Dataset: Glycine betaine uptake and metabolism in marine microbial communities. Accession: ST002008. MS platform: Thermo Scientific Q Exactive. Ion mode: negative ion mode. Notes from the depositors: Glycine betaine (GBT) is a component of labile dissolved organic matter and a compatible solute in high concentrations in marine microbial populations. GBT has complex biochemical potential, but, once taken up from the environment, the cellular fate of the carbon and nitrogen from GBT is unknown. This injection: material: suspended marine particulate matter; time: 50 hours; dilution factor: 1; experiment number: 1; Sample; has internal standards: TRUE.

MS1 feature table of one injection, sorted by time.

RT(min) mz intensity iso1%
19.88 90.009 5.5e5 -
19.88 177.078 4.6e5 -
19.88 164.046 3.3e5 -
19.88 198.078 2.6e5 -
19.88 116.024 2.4e5 -
19.88 174.067 1.8e5 -
19.88 205.073 1.4e5 -
19.89 134.981 1.8e5 -
19.91 138.019 2.0e5 -
19.91 129.091 1.6e5 -
19.93 172.976 3.7e5 -
19.93 96.056 1.4e5 -
19.94 245.914 1.4e5 -
19.96 203.929 1.6e5 -
19.99 205.159 1.9e5 -
19.99 150.030 1.5e5 -
19.99 123.019 1.5e5 -
20.00 117.018 1.4e5 -
20.02 162.067 4.0e5 -
20.02 100.984 3.9e5 -
20.02 123.901 1.6e5 -
20.02 89.023 1.2e5 -
20.02 183.067 1.2e5 -
20.02 203.093 1.0e5 -
20.04 60.967 6.3e5 -
20.04 110.035 5.7e5 -
20.04 125.035 3.6e5 -
20.04 146.035 2.4e5 -
20.04 210.059 2.1e5 -
20.04 84.019 2.0e5 -
20.04 94.029 1.8e5 -
20.04 184.062 1.8e5 -
20.04 108.056 1.5e5 -
20.04 173.083 1.4e5 -
20.04 133.984 1.4e5 -
20.04 228.089 1.4e5 -
20.04 120.019 1.4e5 -
20.04 105.935 1.3e5 -
20.07 60.979 2.7e5 -
20.08 69.008 1.9e5 -
20.08 286.889 1.4e5 -
20.08 134.071 1.3e5 -
20.08 72.992 1.2e5 -
20.10 227.952 2.4e5 -
20.10 101.023 2.1e5 -
20.10 101.034 1.8e5 -
20.10 88.003 1.3e5 -
20.10 249.970 1.1e5 -
20.12 61.027 3.3e5 -
20.13 61.036 2.6e5 -
20.13 138.030 1.3e5 -
20.15 165.019 1.4e5 -
20.15 112.998 1.3e5 -
20.15 214.933 1.1e5 -
20.16 61.004 2.4e5 -
20.16 110.024 9.2e4 -
20.18 117.018 1.5e5 -
20.19 102.055 1.3e5 -
20.19 248.922 1.2e5 -
20.21 60.979 2.9e5 -
20.21 266.909 1.3e5 -
20.24 228.933 1.0e5 -
20.26 133.059 1.9e5 -
20.26 134.981 1.3e5 -
20.27 66.009 7.0e5 -
20.27 125.035 4.6e5 -
20.27 143.107 2.5e5 -
20.27 139.050 2.1e5 -
20.27 123.019 2.0e5 -
20.27 134.071 2.0e5 -
20.27 96.056 1.9e5 -
20.27 165.078 1.6e5 -
20.27 215.074 1.6e5 -
20.29 61.027 3.3e5 -
20.30 107.043 6.7e5 -
20.30 65.997 4.9e5 -
20.30 75.993 3.4e5 -
20.30 174.067 2.3e5 -
20.30 76.987 2.2e5 -
20.30 84.019 2.2e5 -
20.30 67.029 1.9e5 -
20.30 108.056 1.5e5 -
20.30 100.003 1.3e5 -
20.30 135.055 1.3e5 -
20.34 105.935 1.2e5 -
20.38 132.983 5.3e5 -
20.38 214.080 1.5e5 -
20.38 128.034 9.2e4 -
20.40 116.024 3.1e5 -
20.40 157.012 1.3e5 -
20.40 158.046 9.5e4 -
20.41 171.138 1.5e5 -
20.41 241.085 1.2e5 -
20.43 98.035 1.2e5 -
20.45 112.039 1.7e5 -
20.45 161.083 1.6e5 -
20.45 135.030 1.4e5 -
20.45 200.094 1.1e5 -
20.46 171.067 6.2e5 -
20.46 157.051 6.0e5 -
20.46 175.062 4.8e5 -
20.46 90.009 4.7e5 -
20.46 121.040 3.8e5 -
20.46 172.062 3.0e5 -
20.46 173.083 2.8e5 -
20.46 146.035 2.7e5 -
20.46 61.027 2.2e5 -
20.46 183.067 2.1e5 -
20.46 151.050 1.8e5 -
20.46 228.089 1.5e5 -
20.46 204.089 1.4e5 -
20.48 93.008 3.8e5 -
20.48 190.073 2.7e5 -
20.48 89.013 2.1e5 -
20.48 184.062 2.0e5 -
20.48 174.067 1.7e5 -
20.48 165.077 1.7e5 -
20.48 210.078 1.7e5 -
20.48 203.093 1.6e5 -
20.48 147.030 1.5e5 -
20.48 225.089 1.4e5 -
20.48 176.046 1.4e5 -
20.48 164.082 1.3e5 -
20.48 191.093 1.3e5 -
20.51 108.019 5.4e5 -
20.51 123.019 2.2e5 -
20.51 108.039 1.9e5 -
20.51 101.034 1.9e5 -
20.51 178.062 1.9e5 -
20.51 138.030 1.5e5 -
20.51 304.921 1.5e5 -
20.51 112.998 1.2e5 -
20.52 111.019 3.5e5 -
20.52 114.935 1.4e5 -
20.54 66.009 6.3e5 -
20.54 69.008 3.7e5 -
20.54 76.987 3.3e5 -
20.54 76.003 3.0e5 -
20.54 67.029 2.4e5 -
20.54 94.004 2.2e5 -
20.56 174.974 1.1e5 -
20.57 205.073 1.5e5 -
20.59 84.019 1.9e5 -
20.59 214.081 1.9e5 -
20.63 135.944 1.2e5 -
20.63 162.959 1.1e5 -
20.63 117.019 1.1e5 -
20.63 165.019 8.3e4 -
20.65 89.023 9.8e4 -
20.65 223.925 8.9e4 -
20.67 239.923 9.2e4 -
20.68 60.957 3.5e5 -
20.68 96.969 3.0e5 -
20.68 214.933 1.2e5 -
20.73 265.910 2.3e5 -
20.73 222.915 1.4e5 -
20.73 94.004 1.4e5 -
20.73 98.035 1.3e5 -
20.73 137.046 1.2e5 -
20.75 121.028 3.6e5 -
20.75 174.974 1.2e5 -
20.76 272.924 1.8e5 -
20.76 203.929 1.4e5 -
20.78 129.091 1.6e5 -
20.79 227.948 2.3e5 -
20.79 89.023 1.4e5 -
20.81 113.035 2.4e5 -
20.81 100.039 2.0e5 -
20.81 184.062 2.0e5 -
20.81 127.050 1.7e5 -
20.81 108.056 1.6e5 -
20.81 98.966 1.3e5 -
20.82 111.055 3.8e5 -
20.84 61.036 3.6e5 -
20.84 134.981 1.1e5 -
20.84 249.970 1.1e5 -
20.86 60.967 6.3e5 -
20.86 116.024 2.7e5 -
20.86 201.078 2.3e5 -
20.86 139.050 2.2e5 -
20.86 215.074 2.0e5 -
20.86 133.059 1.9e5 -
20.86 96.056 1.7e5 -
20.87 205.073 1.5e5 -
20.87 200.094 1.3e5 -
20.87 185.083 1.2e5 -
20.87 174.067 1.2e5 -
20.87 183.067 1.1e5 -
20.90 171.138 1.6e5 -
20.90 110.024 1.4e5 -
20.90 239.105 1.2e5 -
20.92 202.073 3.2e5 -
20.92 133.040 3.0e5 -
20.92 193.073 2.6e5 -
20.92 61.037 2.0e5 -
20.92 248.922 1.8e5 -
20.92 158.046 1.7e5 -
20.92 247.912 1.5e5 -
20.92 210.078 1.4e5 -
20.98 289.897 1.9e5 -
21.00 256.911 2.4e5 -
21.00 223.925 1.6e5 -
21.00 112.998 1.4e5 -
21.00 117.018 1.3e5 -
21.00 198.956 1.1e5 -
21.03 165.019 1.3e5 -
21.04 135.944 1.6e5 -
21.08 180.957 4.4e5 -
21.08 227.948 2.2e5 -
21.08 161.083 1.5e5 -
21.08 107.037 1.5e5 -
21.08 180.077 9.8e4 -
21.09 173.046 2.7e5 -
21.09 337.907 1.8e5 -
21.09 191.057 1.7e5 -
21.09 185.083 1.3e5 -
21.11 268.919 1.5e5 -
21.12 152.046 3.3e5 -
21.12 84.019 2.3e5 -
21.12 133.984 9.2e4 -
21.14 304.921 1.6e5 -
21.14 184.062 1.4e5 -
21.14 245.914 9.8e4 -
21.15 61.027 3.8e5 -
21.15 61.004 2.3e5 -
21.15 183.067 1.2e5 -
21.17 174.067 1.8e5 -
21.19 61.017 5.5e5 -
21.19 108.039 1.5e5 -
21.19 164.082 1.3e5 -
21.19 214.933 9.3e4 -
21.20 90.009 4.6e5 -
21.20 338.897 1.5e5 -
21.22 108.019 4.7e5 -
21.22 162.067 4.6e5 -
21.22 125.035 4.5e5 -
21.22 190.073 2.5e5 -
21.22 179.057 2.3e5 -
21.22 96.056 2.0e5 -
21.22 227.951 1.9e5 -
21.22 73.016 1.6e5 -
21.22 289.897 1.5e5 -
21.22 144.975 1.4e5 -
21.22 228.089 1.3e5 -
21.22 112.039 1.1e5 -
21.22 151.050 1.1e5 -
21.23 201.078 2.7e5 -
21.23 205.159 2.1e5 -
21.23 139.050 2.0e5 -
21.23 205.073 1.8e5 -
21.23 123.019 1.8e5 -
21.23 108.056 1.5e5 -
21.23 188.954 1.4e5 -
21.23 151.062 1.3e5 -
21.23 135.944 9.6e4 -
21.25 60.957 3.4e5 -
21.25 225.089 1.6e5 -
21.25 128.034 1.5e5 -
21.27 133.051 5.1e5 -
21.27 94.992 4.1e5 -
21.27 193.073 1.9e5 -
21.27 112.985 1.9e5 -
21.27 158.046 1.4e5 -
21.28 60.982 6.7e5 -
21.28 147.067 4.8e5 -
21.28 138.066 3.7e5 -
21.28 150.030 3.2e5 -
21.28 94.004 1.7e5 -
21.28 101.034 1.5e5 -
21.28 110.024 1.4e5 -
21.28 168.041 1.4e5 -
21.28 210.078 1.3e5 -
21.33 60.967 4.3e5 -
21.33 285.907 1.1e5 -
21.38 337.907 1.9e5 -
21.39 283.265 1.9e5 -
21.41 346.877 1.2e5 -
21.41 200.094 1.2e5 -
21.44 60.957 2.6e5 -
21.44 259.920 1.5e5 -
21.44 292.906 1.1e5 -
21.47 159.067 6.9e5 -
21.47 189.078 5.5e5 -
21.47 93.008 5.3e5 -
21.47 147.067 4.7e5 -
21.47 198.078 3.2e5 -
21.47 146.071 3.0e5 -
21.47 173.083 2.6e5 -
21.47 134.071 2.3e5 -
21.47 210.078 1.8e5 -
21.47 228.089 1.5e5 -
21.47 362.875 1.4e5 -
21.47 174.078 9.6e4 -
21.49 138.066 4.0e5 -
21.49 186.078 3.8e5 -
21.49 80.011 2.7e5 -
21.49 312.902 2.1e5 -
21.49 247.912 1.5e5 -
21.49 183.067 9.7e4 -
21.49 321.901 9.4e4 -
21.50 162.959 3.4e5 -
21.50 122.966 1.8e5 -
21.56 84.019 4.8e5 -
21.56 104.024 4.6e5 -
21.56 121.999 3.0e5 -
21.56 123.038 2.0e5 -
